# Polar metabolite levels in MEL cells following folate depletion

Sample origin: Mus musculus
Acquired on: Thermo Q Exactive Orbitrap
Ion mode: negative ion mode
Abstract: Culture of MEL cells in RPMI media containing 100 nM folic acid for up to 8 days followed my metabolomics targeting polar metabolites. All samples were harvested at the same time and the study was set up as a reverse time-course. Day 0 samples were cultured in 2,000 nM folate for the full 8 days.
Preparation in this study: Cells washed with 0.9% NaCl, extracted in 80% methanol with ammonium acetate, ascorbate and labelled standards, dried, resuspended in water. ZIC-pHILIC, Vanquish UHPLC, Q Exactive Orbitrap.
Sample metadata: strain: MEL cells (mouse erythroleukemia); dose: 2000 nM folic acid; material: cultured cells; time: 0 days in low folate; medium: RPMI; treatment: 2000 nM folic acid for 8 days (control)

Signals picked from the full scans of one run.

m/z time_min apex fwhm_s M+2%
120.013 8.77 1.6e5 16 -
132.955 8.77 1.1e5 11 -
318.011 8.77 9.9e4 9 -
287.912 8.77 9.1e4 14 -
364.890 8.77 8.9e4 9 -
288.910 8.81 3.3e5 18 -
166.015 8.81 2.2e5 23 -
146.046 8.81 1.1e5 23 -
187.098 8.81 1.0e5 9 -
157.051 8.81 9.9e4 11 -
96.938 8.81 9.2e4 16 -
182.010 8.81 7.7e4 11 -
130.958 8.84 3.8e5 25 -
74.940 8.84 3.5e5 18 -
162.843 8.84 3.4e5 16 -
209.935 8.84 3.1e5 16 -
164.840 8.84 2.9e5 16 -
210.034 8.84 2.0e5 78 -
113.000 8.84 2.0e5 23 -
183.007 8.84 1.6e5 25 -
212.003 8.88 4.7e5 18 -
247.005 8.88 3.9e5 29 -
168.013 8.88 3.6e5 18 -
172.026 8.88 2.8e5 14 -
196.986 8.88 2.7e5 16 -
199.051 8.88 2.5e5 11 -
158.083 8.88 2.4e5 29 -
125.001 8.88 1.9e5 18 -
344.077 8.88 1.7e5 9 -
134.046 8.88 1.6e5 16 -
114.020 8.88 1.6e5 14 -
154.999 8.88 1.6e5 14 -
154.993 8.88 1.5e5 18 -
160.026 8.88 1.4e5 11 -
241.030 8.88 1.4e5 9 -
162.077 8.88 1.2e5 14 -
100.004 8.88 7.7e4 14 -
75.009 8.92 4.5e5 43 -
116.036 8.92 4.5e5 32 -
103.004 8.92 4.5e5 41 -
